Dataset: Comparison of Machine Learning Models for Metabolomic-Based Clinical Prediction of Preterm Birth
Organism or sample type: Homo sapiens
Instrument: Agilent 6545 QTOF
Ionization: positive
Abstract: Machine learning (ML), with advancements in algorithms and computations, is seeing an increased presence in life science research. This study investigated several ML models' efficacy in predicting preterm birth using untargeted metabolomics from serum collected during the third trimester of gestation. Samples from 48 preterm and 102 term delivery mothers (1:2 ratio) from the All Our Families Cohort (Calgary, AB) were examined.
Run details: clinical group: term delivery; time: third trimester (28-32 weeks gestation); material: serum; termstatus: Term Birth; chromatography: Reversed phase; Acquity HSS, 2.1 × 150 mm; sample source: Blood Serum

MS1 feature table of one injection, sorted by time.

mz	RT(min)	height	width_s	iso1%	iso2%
223.094	5.35	4.7e3	8	13	-
449.234	5.35	2.6e3	7	-	-
231.023	5.35	1.8e3	3	-	-
271.078	5.35	1.6e3	4	-	-
474.325	5.35	9.4e2	7	-	-
236.125	5.35	8.3e2	3	-	-
633.336	5.37	1.9e3	5	58	-
245.114	5.37	3.3e3	3	14	-
565.281	5.38	4.7e3	3	22	-
171.049	5.38	9.8e2	3	-	-
293.134	5.38	1.8e3	9	20	-
265.104	5.38	1.4e3	7	-	-
194.087	5.39	2.4e3	13	-	-
189.095	5.39	9.7e2	9	-	-
215.065	5.40	3.2e3	9	12	-
362.221	5.40	2.6e3	9	-	-
447.218	5.40	1.8e3	3	23	-
209.048	5.40	1.6e3	10	-	-
174.185	5.40	1.0e3	3	-	-
472.255	5.40	2.0e3	3	44	-
655.349	5.40	1.5e3	5	65	-
277.140	5.41	1.3e3	8	-	-
167.038	5.41	9.2e2	9	-	-
219.098	5.42	6.2e3	3	11	-
197.116	5.42	2.5e3	4	17	-
359.202	5.42	9.6e2	9	-	-
331.171	5.42	1.9e3	11	-	-
153.090	5.42	1.6e3	12	-	-
641.731	5.43	1.1e3	4	65	-
619.750	5.43	6.7e3	3	64	-
649.714	5.43	1.0e3	4	58	-
630.740	5.44	3.6e3	3	56	-
197.078	5.44	2.5e3	4	-	-
112.083	5.44	8.9e2	10	-	-
219.060	5.44	8.3e2	5	-	-
438.800	5.44	8.1e2	2	-	-
523.307	5.44	6.6e3	7	20	-
646.709	5.44	8.1e2	3	54	-
247.087	5.45	1.4e3	3	-	-
163.133	5.46	5.1e3	3	8	-
209.114	5.46	5.0e3	5	-	-
609.307	5.46	3.9e3	3	22	-
494.267	5.46	2.1e3	4	35	-
107.070	5.46	8.8e2	3	-	-
221.078	5.46	1.8e3	5	-	-
355.135	5.46	1.3e3	4	-	-
677.362	5.47	1.2e3	5	-	-
241.203	5.48	5.9e3	4	24	-
324.170	5.48	3.0e3	4	-	-
493.260	5.48	1.8e3	8	-	-
241.104	5.48	2.7e3	4	13	-
279.119	5.48	2.3e3	9	17	-
287.145	5.49	2.1e3	4	15	-
312.177	5.49	9.2e2	3	-	-
213.049	5.49	9.1e2	4	-	-
282.205	5.49	4.3e3	4	15	-
191.067	5.50	6.5e3	4	12	-
123.080	5.50	2.4e3	4	13	-
235.093	5.50	1.5e3	4	-	-
699.375	5.50	8.9e2	4	61	-
273.168	5.51	6.4e3	3	14	-
309.166	5.51	2.1e3	8	25	-
491.244	5.51	1.7e3	3	19	-
125.096	5.51	1.5e3	5	-	-
165.067	5.51	1.1e3	4	-	-
568.336	5.51	8.5e2	7	-	-
134.546	5.51	5.4e3	4	-	-
233.076	5.51	4.9e3	3	-	-
227.125	5.51	3.9e3	4	-	-
171.101	5.51	2.5e3	4	-	-
139.006	5.51	2.3e3	4	-	-
125.541	5.51	1.9e3	5	-	-
249.145	5.51	1.3e3	4	-	-
421.179	5.51	9.8e2	2	-	-
335.143	5.51	9.4e2	3	-	-
284.218	5.51	9.4e2	4	-	-
291.179	5.51	8.6e2	3	-	-
227.059	5.52	5.1e3	4	10	-
262.237	5.52	3.7e3	3	16	-
208.086	5.52	3.0e3	2	22	-
180.033	5.52	1.7e3	4	-	-
415.162	5.52	1.5e3	3	-	-
268.085	5.52	1.4e3	4	-	-
516.282	5.52	1.2e3	3	53	-
191.115	5.52	1.1e3	8	-	-
284.056	5.52	1.1e3	3	-	-
400.289	5.52	1.0e3	10	-	-
160.057	5.52	8.0e2	3	-	-
309.130	5.53	1.5e3	7	-	-
247.093	5.53	8.7e2	6	-	-
567.333	5.54	3.7e3	6	-	-
215.127	5.54	3.0e3	4	14	-
345.187	5.54	2.4e3	10	16	-
277.102	5.54	1.5e3	5	-	-
233.137	5.54	1.3e3	4	-	-
216.195	5.54	1.3e3	3	-	-
537.286	5.54	1.2e3	7	-	-
156.560	5.54	1.1e3	4	-	-
653.333	5.55	2.4e3	3	29	-
375.197	5.55	2.2e3	9	33	-
234.205	5.55	1.7e3	3	-	-
101.059	5.57	1.3e3	7	-	-
403.228	5.57	9.8e2	10	-	-
235.153	5.58	1.5e3	6	-	-
538.293	5.58	1.4e3	4	37	-
268.152	5.58	1.0e3	3	-	-
305.098	5.58	9.3e2	4	-	-
283.151	5.59	2.1e3	18	16	-
208.034	5.59	1.6e3	4	-	-
160.991	5.59	4.5e3	3	-	-
202.017	5.59	2.3e3	3	-	-
206.115	5.59	1.2e3	4	-	-
247.057	5.59	8.8e2	3	-	-
223.130	5.60	3.2e3	10	-	-
197.115	5.60	3.0e3	4	-	-
231.170	5.60	1.6e3	4	-	-
329.156	5.60	1.3e3	15	-	-
444.315	5.60	1.1e3	9	-	-
267.119	5.61	3.1e3	13	-	-
331.150	5.61	2.7e3	4	19	-
237.109	5.61	2.2e3	5	-	-
285.166	5.62	3.8e3	3	12	-
271.114	5.62	2.4e3	5	13	-
209.201	5.62	1.8e3	8	-	-
535.270	5.62	1.1e3	3	-	-
205.083	5.63	2.3e3	10	-	-
697.359	5.63	1.3e3	3	35	-
221.077	5.63	3.2e3	4	12	-
217.081	5.63	3.1e3	5	13	-
275.079	5.63	2.7e3	4	-	-
611.359	5.63	2.2e3	7	30	-
292.069	5.63	9.9e2	4	-	-
188.000	5.63	8.1e2	4	-	-
173.117	5.64	6.9e3	3	7	-
131.001	5.64	3.2e3	3	-	-
213.110	5.64	2.6e3	6	-	-
238.141	5.64	2.5e3	3	-	-
210.102	5.64	2.2e3	3	26	-
155.106	5.64	1.0e3	7	-	-
307.150	5.64	2.5e3	7	20	-
109.101	5.64	2.1e3	5	-	-
135.554	5.64	1.9e3	4	-	-
126.548	5.64	1.4e3	5	-	-
172.027	5.64	1.2e3	3	-	-
191.127	5.64	1.1e3	3	-	-
99.080	5.65	1.3e3	4	-	-
167.117	5.65	1.6e3	5	-	-
265.140	5.66	3.5e3	5	14	-
303.119	5.66	1.7e3	3	-	-
186.221	5.66	1.0e3	4	-	-
208.130	5.66	2.9e3	8	-	-
419.223	5.66	2.7e3	9	-	-
234.112	5.67	2.4e3	3	-	-
191.032	5.67	9.2e2	4	-	-
447.254	5.67	8.7e2	9	-	-
235.130	5.68	1.8e3	4	-	-
416.314	5.68	1.4e3	3	33	-
122.096	5.68	1.2e3	8	-	-
243.156	5.68	9.4e2	7	-	-
385.145	5.69	1.0e3	4	-	-
177.088	5.70	1.9e3	6	-	-
655.385	5.70	1.1e3	7	-	-
488.341	5.70	1.0e3	8	-	-
198.149	5.70	3.8e3	3	13	-
475.205	5.71	1.3e3	3	24	-
339.186	5.71	1.2e3	7	-	-
224.186	5.72	1.3e3	3	-	-
233.201	5.72	1.2e3	4	-	-
207.159	5.72	5.0e3	3	12	-
177.127	5.72	9.3e2	4	-	-
287.145	5.74	2.6e3	10	16	-
192.065	5.74	1.8e3	3	-	-
267.156	5.74	1.7e3	5	-	-
280.163	5.74	9.0e2	3	-	-
176.070	5.75	2.0e3	3	-	-
228.159	5.75	1.4e3	4	-	-
139.111	5.75	1.0e3	7	-	-
463.250	5.75	2.5e3	8	-	-
130.064	5.75	1.2e3	4	-	-
250.141	5.76	2.3e3	4	-	-
361.202	5.76	1.3e3	6	-	-
397.145	5.76	9.3e2	5	-	-
253.140	5.76	2.3e3	6	15	-
333.213	5.76	1.6e3	7	-	-
241.140	5.76	1.3e3	13	-	-
224.125	5.77	5.8e3	3	9	-
245.174	5.77	1.6e3	4	-	-
355.125	5.77	6.1e3	3	16	-
310.200	5.77	1.7e3	4	23	-
309.226	5.78	3.0e3	6	17	-
301.118	5.78	2.2e3	4	20	-
393.178	5.78	1.7e3	6	-	-
387.129	5.78	8.0e2	2	-	-
98.984	5.79	6.9e3	3	-	-
174.091	5.79	1.7e3	7	-	-
155.046	5.79	1.5e3	4	-	-
246.094	5.79	1.3e3	4	-	-
273.166	5.79	9.0e2	4	-	-
210.112	5.79	5.9e3	3	12	-
257.099	5.79	1.4e3	18	-	-
